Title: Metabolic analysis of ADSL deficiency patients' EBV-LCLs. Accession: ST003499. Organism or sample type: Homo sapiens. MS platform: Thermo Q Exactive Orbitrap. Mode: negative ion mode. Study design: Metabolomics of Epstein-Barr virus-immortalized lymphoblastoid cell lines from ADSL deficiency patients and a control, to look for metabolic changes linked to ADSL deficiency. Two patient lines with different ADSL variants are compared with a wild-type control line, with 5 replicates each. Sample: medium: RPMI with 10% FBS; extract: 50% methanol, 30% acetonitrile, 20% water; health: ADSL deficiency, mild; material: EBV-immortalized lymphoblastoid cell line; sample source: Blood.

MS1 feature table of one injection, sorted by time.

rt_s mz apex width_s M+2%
594 253.970 2.1e5 13 -
594 283.975 1.1e5 13 -
594 191.995 1.0e5 13 -
594 224.763 8.5e4 43 -
594 331.072 7.7e4 28 -
594 420.119 6.3e4 11 -
594 269.140 6.0e4 42 -
594 288.076 5.3e4 15 -
595 173.957 4.3e5 40 -
595 142.917 1.5e5 42 -
595 192.990 1.1e5 13 -
595 231.987 9.6e4 13 -
595 359.934 8.6e4 10 -
595 233.924 7.9e4 29 -
595 310.902 7.5e4 29 -
595 329.103 6.5e4 13 -
595 344.979 6.0e4 6 -
595 222.915 5.9e4 33 -
595 136.040 5.1e4 15 -
595 220.767 4.9e4 30 -
597 194.906 6.3e5 42 -
597 80.917 3.0e5 43 -
597 193.035 2.2e5 24 -
597 235.954 2.1e5 40 -
597 252.884 1.3e5 24 -
597 222.765 1.2e5 42 -
597 146.966 1.0e5 10 -
597 272.884 9.0e4 19 -
597 313.932 8.4e4 32 -
597 334.897 7.4e4 34 -
597 123.045 5.4e4 11 -
598 162.960 3.2e5 40 -
598 228.932 2.5e5 37 -
598 140.919 1.3e5 42 -
598 94.984 7.5e4 13 -
598 200.986 5.1e4 14 -
598 312.012 4.9e4 5 -
599 184.968 2.3e5 43 -
599 188.939 1.4e5 40 -
599 254.882 1.3e5 35 -
599 195.906 1.1e5 33 -
601 276.064 1.6e5 9 -
601 166.957 1.3e5 44 -
601 298.047 6.8e4 27 -
601 347.104 5.5e4 43 -
601 211.098 5.4e4 45 -
601 219.142 5.0e4 33 -
602 313.001 1.2e5 6 -
602 94.993 9.9e4 13 -
602 378.973 8.1e4 5 -
602 231.099 5.7e4 9 -
603 273.008 2.5e5 9 -
603 124.040 1.3e5 44 -
603 397.005 9.9e4 5 -
603 315.058 6.9e4 54 -
603 139.976 5.3e4 47 -
604 125.900 3.6e5 23 -
604 357.078 1.6e5 8 -
604 366.152 9.7e4 10 -
604 397.070 6.9e4 8 -
604 170.090 5.6e4 47 -
606 207.036 4.7e5 26 -
606 230.040 2.4e5 28 -
606 322.114 8.4e4 9 -
607 335.095 3.9e5 19 -
607 239.077 3.6e5 18 -
607 503.147 1.8e5 9 -
607 808.120 1.5e5 11 -
607 203.834 1.5e5 52 -
607 240.144 1.3e5 57 -
607 194.869 1.1e5 44 -
607 243.028 1.0e5 11 -
607 404.058 9.3e4 11 -
607 671.199 7.0e4 5 -
607 193.087 5.1e4 18 -
608 74.025 1.7e5 8 -
608 131.071 1.0e5 33 -
608 334.106 7.7e4 9 -
608 207.051 6.9e4 19 -
609 145.078 5.0e5 10 -
609 649.217 4.0e5 14 -
609 213.186 1.3e5 50 -
609 144.919 9.1e4 12 -
609 383.194 7.3e4 12 -
609 213.050 7.0e4 15 -
611 145.054 4.5e5 18 -
611 403.556 3.0e5 11 -
611 109.041 1.7e5 16 -
611 149.097 1.4e5 79 -
611 133.087 1.0e5 69 -
611 183.018 9.9e4 10 -
611 125.024 8.2e4 90 -
611 247.083 7.2e4 5 -
612 125.036 5.9e5 12 -
612 201.019 3.7e5 16 -
612 107.025 3.0e5 14 -
612 386.151 1.7e5 15 -
612 329.078 1.5e5 10 -
612 524.202 1.0e5 15 -
612 643.199 9.1e4 9 -
